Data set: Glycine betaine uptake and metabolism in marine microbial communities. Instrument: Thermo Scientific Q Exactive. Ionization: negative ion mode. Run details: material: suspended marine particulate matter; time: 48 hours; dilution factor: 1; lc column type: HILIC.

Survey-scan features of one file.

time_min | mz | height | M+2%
8.40 | 248.0537 | 1.7e5 | -
8.40 | 227.8692 | 1.4e5 | -
8.40 | 214.0804 | 8.2e4 | -
8.40 | 138.8593 | 6.7e4 | -
8.45 | 60.8695 | 4.0e5 | -
8.45 | 246.0573 | 3.7e5 | -
8.45 | 60.9785 | 1.2e5 | -
8.45 | 133.8860 | 8.0e4 | -
8.47 | 128.0091 | 5.6e4 | -
8.48 | 134.8641 | 6.4e5 | -
8.50 | 60.9830 | 7.2e5 | -
8.52 | 68.0130 | 1.8e5 | -
8.52 | 124.0506 | 1.2e5 | -
8.52 | 72.9919 | 1.1e5 | -
8.53 | 162.9817 | 5.0e4 | -
8.57 | 61.0173 | 3.3e5 | -
8.57 | 177.8593 | 1.1e5 | -
8.57 | 128.0342 | 5.5e4 | -
8.58 | 239.1401 | 6.0e4 | -
8.60 | 180.0522 | 8.9e4 | -
8.60 | 288.9095 | 5.9e4 | -
8.60 | 128.8996 | 5.1e4 | -
8.61 | 61.0165 | 6.5e5 | -
8.61 | 132.0558 | 5.1e5 | -
8.61 | 131.0354 | 2.7e5 | -
8.61 | 130.0401 | 2.4e5 | -
8.61 | 148.0508 | 2.3e5 | -
8.61 | 121.0509 | 2.2e5 | -
8.61 | 186.0780 | 2.1e5 | -
8.61 | 157.0511 | 1.9e5 | -
8.61 | 118.0401 | 1.8e5 | -
8.61 | 159.0668 | 1.8e5 | -
8.61 | 65.0134 | 1.6e5 | -
8.61 | 105.0446 | 1.1e5 | -
8.61 | 81.0446 | 8.3e4 | -
8.63 | 60.9832 | 6.1e5 | -
8.63 | 145.0510 | 3.7e5 | -
8.63 | 150.0664 | 1.1e5 | -
8.63 | 232.9246 | 9.2e4 | -
8.63 | 108.0192 | 8.1e4 | -
8.63 | 96.0080 | 7.5e4 | -
8.63 | 138.0664 | 7.2e4 | -
8.63 | 182.8610 | 6.1e4 | -
8.63 | 187.0618 | 5.5e4 | -
8.64 | 180.8590 | 1.4e5 | -
8.64 | 92.9588 | 6.0e4 | -
8.64 | 144.0558 | 5.7e4 | -
8.66 | 96.9591 | 1.1e5 | -
8.66 | 60.9790 | 1.1e5 | -
8.67 | 114.9352 | 2.4e5 | -
8.67 | 201.1129 | 1.5e5 | -
8.67 | 172.9573 | 5.3e4 | -
8.67 | 152.0418 | 4.1e4 | -
8.69 | 156.9969 | 1.2e5 | -
8.69 | 256.0595 | 8.5e4 | -
8.69 | 125.8988 | 5.8e4 | -
8.69 | 113.0234 | 4.0e4 | -
8.71 | 136.0121 | 1.8e5 | -
8.72 | 150.0413 | 4.5e5 | -
8.72 | 189.0157 | 3.7e5 | -
8.72 | 191.0128 | 1.5e5 | -
8.72 | 186.0184 | 1.3e5 | -
8.72 | 61.0090 | 6.8e4 | -
8.74 | 152.0015 | 2.1e5 | -
8.74 | 65.9972 | 1.4e5 | -
8.74 | 107.0240 | 1.2e5 | -
8.74 | 239.1066 | 4.8e4 | -
8.74 | 202.0731 | 4.7e4 | -
8.75 | 61.0049 | 1.2e5 | -
8.77 | 175.0618 | 5.7e4 | -
8.79 | 61.0004 | 5.7e5 | -
8.79 | 61.0270 | 1.5e5 | -
8.79 | 196.0644 | 1.4e5 | -
8.80 | 156.0424 | 7.9e4 | -
8.80 | 148.8629 | 5.4e4 | -
8.82 | 99.9246 | 6.8e4 | -
8.83 | 100.0029 | 6.7e4 | -
8.83 | 222.9698 | 6.3e4 | -
8.86 | 60.9667 | 4.1e5 | -
8.86 | 61.0174 | 1.6e5 | -
8.86 | 61.0094 | 6.4e4 | -
8.89 | 100.0393 | 4.4e4 | -
8.91 | 288.8775 | 6.8e4 | -
8.94 | 172.0067 | 9.5e4 | -
8.94 | 146.0715 | 3.0e4 | -
8.96 | 152.9950 | 6.3e4 | -
8.96 | 100.9699 | 4.7e4 | -
8.99 | 60.8695 | 2.0e5 | -
8.99 | 289.0699 | 1.8e5 | -
8.99 | 173.0815 | 1.2e5 | -
8.99 | 138.8592 | 6.6e4 | -
8.99 | 128.0091 | 5.0e4 | -
8.99 | 127.0140 | 3.5e4 | -
9.00 | 291.0672 | 7.5e4 | -
9.00 | 354.9863 | 4.5e4 | -
9.02 | 179.8597 | 4.2e4 | -
9.04 | 217.1080 | 8.4e4 | -
9.04 | 61.9984 | 6.4e4 | -
9.04 | 61.0368 | 5.0e4 | -
9.05 | 65.0134 | 1.4e5 | -
9.05 | 172.0623 | 4.1e4 | -
9.07 | 88.0392 | 4.3e4 | -
9.07 | 149.0453 | 3.6e4 | -
9.08 | 68.9945 | 2.7e5 | -
9.08 | 239.1066 | 4.3e4 | -
9.08 | 97.0396 | 4.1e4 | -
9.08 | 325.1847 | 3.2e4 | -
9.10 | 150.0665 | 5.6e4 | -
9.11 | 61.0174 | 3.0e5 | -
9.11 | 60.9784 | 6.6e4 | -
9.11 | 60.9771 | 5.7e4 | -
9.11 | 161.0455 | 3.3e4 | -
9.13 | 144.9690 | 1.4e5 | -
9.13 | 99.9690 | 5.4e4 | -
9.13 | 344.9796 | 5.3e4 | -
9.16 | 171.0657 | 3.3e5 | -
9.16 | 208.0613 | 4.8e4 | -
9.16 | 128.0343 | 4.1e4 | -
9.16 | 172.0278 | 4.1e4 | -
9.17 | 61.0008 | 3.8e5 | -
9.17 | 301.9827 | 1.4e5 | -
9.17 | 126.9026 | 8.7e4 | -
9.17 | 272.1088 | 4.8e4 | -
9.17 | 91.9655 | 3.7e4 | -
9.17 | 118.9915 | 3.7e4 | -
9.19 | 193.9786 | 3.5e5 | -
9.19 | 112.9982 | 3.0e5 | -
9.19 | 127.0754 | 1.2e5 | -
9.19 | 412.1480 | 9.0e4 | -
9.19 | 270.1118 | 7.9e4 | -
9.19 | 331.4804 | 4.2e4 | -
9.19 | 127.9423 | 4.2e4 | -
9.20 | 60.9832 | 3.5e5 | -
9.20 | 96.9209 | 1.9e5 | -
9.20 | 330.4817 | 7.7e4 | -
9.20 | 105.0182 | 4.4e4 | -
9.22 | 61.0166 | 3.9e5 | -
9.22 | 127.0139 | 4.3e4 | -
9.22 | 211.0379 | 3.9e4 | -
9.24 | 84.9895 | 2.8e5 | -
9.24 | 125.9453 | 1.4e5 | -
9.24 | 149.0448 | 8.3e4 | -
9.24 | 354.9864 | 7.1e4 | -
9.24 | 199.9699 | 6.9e4 | -
9.24 | 246.9824 | 6.8e4 | -
9.24 | 409.9867 | 5.5e4 | -
9.24 | 411.9832 | 2.9e4 | -
9.25 | 87.9715 | 3.7e5 | -
9.25 | 197.9727 | 2.6e5 | -
9.25 | 123.9483 | 1.1e5 | -
9.25 | 356.9834 | 1.0e5 | -
9.25 | 108.9187 | 7.3e4 | -
9.25 | 329.4830 | 7.2e4 | -
9.25 | 244.9855 | 6.9e4 | -
9.25 | 124.1208 | 6.2e4 | -
9.27 | 187.0970 | 2.7e5 | -
9.27 | 89.9685 | 2.6e5 | -
9.27 | 65.0133 | 1.9e5 | -
9.27 | 157.0511 | 1.5e5 | -
9.27 | 110.0349 | 1.3e5 | -
9.27 | 147.0667 | 8.5e4 | -
9.27 | 125.0346 | 7.0e4 | -
9.27 | 179.0343 | 6.9e4 | -
9.27 | 299.9857 | 5.6e4 | -
9.27 | 144.0559 | 5.6e4 | -
9.27 | 116.0243 | 5.2e4 | -
9.27 | 146.0716 | 4.8e4 | -
9.27 | 125.8989 | 4.7e4 | -
9.27 | 305.9767 | 4.5e4 | -
9.27 | 115.0138 | 3.2e4 | -
9.28 | 142.9720 | 4.6e5 | -
9.28 | 195.9757 | 4.6e5 | -
9.28 | 74.9390 | 2.3e5 | -
9.28 | 462.9899 | 7.7e4 | -
9.28 | 94.9938 | 6.8e4 | -
9.28 | 200.9973 | 5.1e4 | -
9.28 | 150.0552 | 3.9e4 | -
9.30 | 140.9749 | 4.7e5 | -
9.30 | 144.9691 | 1.6e5 | -
9.30 | 97.9720 | 1.3e5 | -
9.30 | 250.9765 | 8.0e4 | -
9.30 | 106.9217 | 7.6e4 | -
9.30 | 328.4845 | 6.8e4 | -
9.31 | 460.9932 | 6.7e4 | -
9.31 | 464.9862 | 5.9e4 | -
9.33 | 185.0101 | 3.4e4 | -
9.34 | 122.0348 | 9.7e4 | -
9.34 | 227.8665 | 8.1e4 | -
9.34 | 128.8996 | 6.7e4 | -
9.38 | 180.9887 | 5.3e4 | -
9.38 | 239.1063 | 4.9e4 | -
9.39 | 167.0125 | 4.8e5 | -
9.39 | 60.8695 | 3.3e5 | -
9.39 | 168.8354 | 2.9e5 | -
9.39 | 136.8621 | 2.8e5 | -
9.39 | 144.8688 | 2.2e5 | -
9.39 | 110.9249 | 2.0e5 | -
9.39 | 174.8604 | 7.6e4 | -
9.41 | 154.0171 | 6.1e5 | -
9.41 | 96.9210 | 2.3e5 | -
9.41 | 146.8659 | 2.2e5 | -
9.41 | 112.9220 | 1.6e5 | -
9.41 | 286.9123 | 1.3e5 | -
9.41 | 346.8914 | 6.4e4 | -
9.42 | 61.0010 | 7.1e5 | -
9.42 | 60.9818 | 6.5e5 | -
9.42 | 208.9344 | 4.5e5 | -
9.42 | 134.8826 | 3.0e5 | -
9.42 | 188.0924 | 1.5e5 | -
9.42 | 161.0450 | 1.3e5 | -
9.42 | 164.0345 | 1.0e5 | -
9.42 | 152.8828 | 9.8e4 | -
9.42 | 268.8012 | 8.0e4 | -
9.42 | 208.0613 | 7.0e4 | -
9.44 | 60.8694 | 5.5e5 | -
9.44 | 159.9046 | 2.9e5 | -
9.44 | 210.9314 | 2.3e5 | -
9.44 | 74.9607 | 1.8e5 | -
9.44 | 150.8859 | 1.2e5 | -
9.44 | 92.9588 | 1.1e5 | -
9.44 | 189.0770 | 7.2e4 | -
9.45 | 168.8355 | 7.0e5 | -
9.45 | 167.8359 | 6.4e5 | -
9.45 | 172.8296 | 5.6e5 | -
9.45 | 171.8307 | 3.6e5 | -
9.45 | 182.9297 | 3.1e5 | -
9.45 | 174.8278 | 2.4e5 | -
9.45 | 132.8992 | 1.6e5 | -
9.45 | 137.8908 | 1.2e5 | -
9.45 | 81.0446 | 8.8e4 | -
9.47 | 135.8938 | 3.4e5 | -
9.47 | 92.0494 | 1.6e5 | -
9.47 | 178.9767 | 1.1e5 | -
9.49 | 123.9011 | 4.4e5 | -
9.49 | 346.8722 | 3.3e5 | -
9.49 | 119.9459 | 8.1e4 | -
9.49 | 215.0114 | 8.0e4 | -
9.50 | 129.0911 | 2.1e5 | -
9.50 | 348.8701 | 2.1e5 | -
9.52 | 63.9995 | 1.4e5 | -
9.53 | 171.1384 | 2.1e5 | -
9.53 | 121.0990 | 1.5e5 | -
9.55 | 60.8695 | 7.0e5 | -
9.55 | 213.0729 | 1.6e5 | -
9.55 | 117.9277 | 1.5e5 | -
9.55 | 128.0342 | 9.8e4 | -
9.57 | 60.9749 | 1.5e5 | -
9.57 | 87.0189 | 1.5e5 | -
9.58 | 115.0753 | 3.7e5 | -
9.58 | 61.0270 | 3.0e5 | -
9.58 | 82.0287 | 3.0e5 | -
9.58 | 182.0314 | 2.2e5 | -
9.58 | 114.0549 | 1.7e5 | -
9.58 | 101.0233 | 1.4e5 | -
9.60 | 145.0511 | 6.6e5 | -
9.60 | 91.0290 | 6.2e5 | -
9.60 | 131.0353 | 4.6e5 | -
9.60 | 120.0556 | 4.1e5 | -
9.60 | 171.0668 | 4.1e5 | -
9.60 | 105.0447 | 3.8e5 | -
9.60 | 163.0617 | 3.2e5 | -
9.60 | 118.0400 | 3.2e5 | -
9.60 | 121.0509 | 3.2e5 | -
9.60 | 148.0507 | 2.9e5 | -
9.60 | 130.0401 | 2.8e5 | -
9.60 | 133.0510 | 2.8e5 | -
9.60 | 159.0666 | 2.4e5 | -
9.60 | 134.0350 | 2.3e5 | -
9.60 | 186.0780 | 2.3e5 | -
9.60 | 147.0667 | 2.2e5 | -
9.60 | 110.0348 | 1.7e5 | -
9.60 | 175.0617 | 1.6e5 | -
9.60 | 189.0773 | 1.6e5 | -
9.60 | 138.0662 | 1.4e5 | -
9.60 | 100.0029 | 1.0e5 | -
9.61 | 227.8703 | 2.0e5 | -
9.61 | 335.0497 | 1.4e5 | -
9.63 | 168.0237 | 1.7e5 | -
9.63 | 117.0183 | 1.3e5 | -
9.65 | 95.0239 | 2.4e5 | -
9.65 | 60.9573 | 2.4e5 | -
9.65 | 150.0665 | 2.2e5 | -
9.65 | 87.0076 | 2.1e5 | -
9.65 | 157.0115 | 1.3e5 | -
9.65 | 187.0610 | 1.1e5 | -
9.66 | 60.9731 | 1.5e5 | -
9.66 | 102.0549 | 1.4e5 | -
9.68 | 78.9177 | 1.6e5 | -
9.69 | 60.8695 | 6.7e5 | -
9.69 | 199.1700 | 1.2e5 | -
9.72 | 180.9575 | 2.8e5 | -
9.72 | 228.9318 | 1.5e5 | -
9.72 | 141.0005 | 1.1e5 | -
9.72 | 256.2365 | 1.0e5 | -
9.74 | 114.9352 | 2.7e5 | -
9.74 | 203.0922 | 2.3e5 | -
9.74 | 237.1244 | 2.3e5 | -
9.74 | 100.0029 | 1.2e5 | -
9.74 | 138.0188 | 1.1e5 | -
9.75 | 65.0134 | 5.2e5 | -
9.75 | 92.0242 | 4.1e5 | -
9.75 | 136.0506 | 3.5e5 | -
9.75 | 157.0511 | 2.7e5 | -
9.75 | 110.0348 | 2.2e5 | -
9.75 | 99.0189 | 1.6e5 | -
9.75 | 177.0775 | 1.4e5 | -
9.75 | 144.0558 | 1.0e5 | -
9.77 | 124.0507 | 1.3e5 | -
9.77 | 117.9276 | 1.3e5 | -
9.77 | 162.0666 | 1.2e5 | -
9.79 | 85.0283 | 2.9e5 | -
9.79 | 257.9395 | 1.8e5 | -
9.79 | 63.9995 | 1.3e5 | -
9.79 | 188.9390 | 9.4e4 | -
9.80 | 123.0554 | 2.2e5 | -
9.80 | 149.0450 | 1.2e5 | -
9.82 | 115.0753 | 3.7e5 | -
9.82 | 114.0186 | 1.9e5 | -
9.82 | 125.8989 | 1.5e5 | -
9.85 | 60.9673 | 5.2e5 | -
9.87 | 166.0365 | 1.6e5 | -
9.88 | 289.0699 | 4.9e5 | -
9.88 | 316.0889 | 2.4e5 | -
9.88 | 116.9334 | 1.7e5 | -
9.88 | 89.0232 | 1.4e5 | -
9.88 | 165.0400 | 1.2e5 | -
9.88 | 166.9568 | 1.2e5 | -
9.90 | 114.9351 | 3.2e5 | -
9.90 | 275.0753 | 3.2e5 | -
9.90 | 164.0346 | 1.4e5 | -
9.90 | 291.0671 | 1.3e5 | -
9.90 | 96.9764 | 1.2e5 | -
9.92 | 61.0270 | 2.6e5 | -
9.92 | 132.9833 | 1.2e5 | -
9.92 | 103.9978 | 1.1e5 | -
9.92 | 315.0555 | 1.1e5 | -
9.93 | 178.9768 | 1.3e5 | -
9.95 | 167.0569 | 1.2e5 | -
9.96 | 72.9919 | 1.1e5 | -
10.00 | 82.0399 | 4.6e5 | -
10.00 | 92.0242 | 4.5e5 | -
10.00 | 173.0814 | 4.1e5 | -
10.00 | 68.0131 | 3.9e5 | -
10.00 | 81.0446 | 3.6e5 | -
10.00 | 175.0613 | 2.7e5 | -
10.00 | 111.0553 | 2.6e5 | -
10.00 | 60.9740 | 1.8e5 | -
10.01 | 156.9424 | 8.8e4 | -
10.03 | 134.8938 | 1.5e5 | -
10.04 | 246.9299 | 2.5e5 | -
10.04 | 101.0345 | 9.9e4 | -
10.06 | 61.0368 | 1.9e5 | -
10.09 | 60.9672 | 6.2e5 | -
10.09 | 60.9571 | 2.7e5 | -
10.09 | 138.0188 | 1.4e5 | -
10.11 | 414.1636 | 2.2e5 | -
10.12 | 68.0130 | 5.6e5 | -
10.12 | 111.0553 | 3.6e5 | -
10.12 | 148.0506 | 3.4e5 | -
10.12 | 150.0665 | 2.5e5 | -
10.12 | 114.9352 | 2.4e5 | -
10.12 | 134.0350 | 2.3e5 | -
10.12 | 123.0554 | 2.3e5 | -
10.12 | 81.0446 | 1.8e5 | -
10.12 | 97.0395 | 1.5e5 | -
10.12 | 179.0558 | 1.0e5 | -
10.14 | 227.8669 | 2.2e5 | -
10.15 | 61.0359 | 3.1e5 | -
10.17 | 128.0341 | 1.1e5 | -
10.17 | 141.0006 | 9.3e4 | -
10.18 | 126.0021 | 1.8e5 | -
10.20 | 121.0285 | 4.9e5 | -
10.20 | 227.8693 | 2.0e5 | -
10.20 | 186.0780 | 1.6e5 | -
10.21 | 145.0510 | 5.0e5 | -
10.21 | 122.0349 | 2.2e5 | -
10.21 | 159.0664 | 1.4e5 | -
10.21 | 201.0770 | 1.4e5 | -
10.21 | 124.0506 | 1.3e5 | -
10.21 | 79.9561 | 1.1e5 | -
10.21 | 122.9665 | 1.1e5 | -
10.24 | 130.0273 | 1.6e5 | -
10.24 | 61.0099 | 1.5e5 | -
10.24 | 80.9156 | 1.5e5 | -
10.26 | 114.9351 | 2.2e5 | -
10.26 | 80.0105 | 2.0e5 | -
10.27 | 195.0506 | 2.1e5 | -
10.32 | 61.0172 | 7.1e5 | -
10.32 | 132.0557 | 6.9e5 | -
10.32 | 145.0510 | 3.8e5 | -
10.32 | 68.0130 | 3.1e5 | -
10.32 | 65.0134 | 2.8e5 | -
10.32 | 134.0351 | 2.8e5 | -
10.32 | 110.0348 | 1.5e5 | -
10.33 | 129.0548 | 1.1e5 | -
10.33 | 284.2682 | 9.5e4 | -
10.33 | 193.0139 | 8.3e4 | -
10.35 | 228.9318 | 1.1e5 | -
10.36 | 87.0440 | 3.2e5 | -
10.39 | 114.9350 | 1.5e5 | -
